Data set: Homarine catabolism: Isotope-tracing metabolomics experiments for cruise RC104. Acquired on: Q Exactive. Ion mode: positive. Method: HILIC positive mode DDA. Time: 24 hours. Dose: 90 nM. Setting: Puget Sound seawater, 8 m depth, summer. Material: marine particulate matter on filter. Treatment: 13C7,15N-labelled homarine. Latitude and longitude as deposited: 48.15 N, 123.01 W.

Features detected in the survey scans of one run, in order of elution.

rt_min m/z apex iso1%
24.31 222.9523 3.4e4 -
24.31 136.0617 1.1e4 -
24.31 123.0552 1.0e4 -
24.31 224.9871 9.3e3 -
24.31 225.2069 8.9e3 -
24.33 288.9240 3.0e4 -
24.33 172.9583 2.3e4 -
24.33 328.9038 1.9e4 -
24.33 96.0448 1.7e4 -
24.33 129.0658 1.5e4 -
24.33 198.9618 1.5e4 -
24.33 368.8963 1.5e4 -
24.33 180.0728 1.5e4 -
24.33 183.0806 1.3e4 -
24.33 170.9251 1.3e4 -
24.33 89.0602 1.1e4 -
24.33 181.1625 1.1e4 -
24.33 327.9173 1.1e4 -
24.33 60.0644 1.0e4 -
24.34 326.8833 3.7e4 -
24.34 246.9318 2.8e4 -
24.34 178.9626 2.3e4 -
24.34 311.9658 1.5e4 -
24.34 304.9015 1.4e4 -
24.34 224.9498 1.1e4 -
24.34 264.9092 1.0e4 -
24.34 268.9769 9.5e3 -
24.37 77.0392 3.9e4 -
24.37 494.8217 1.9e4 -
24.37 92.5415 1.3e4 -
24.37 418.8675 9.4e3 -
24.39 416.8698 4.3e4 -
24.39 117.9813 2.0e4 -
24.39 186.1851 1.7e4 -
24.39 228.1049 1.4e4 -
24.39 327.9434 1.2e4 -
24.39 514.8172 1.2e4 -
24.41 548.8134 1.6e4 -
24.41 199.1802 1.6e4 -
24.41 214.0315 1.3e4 -
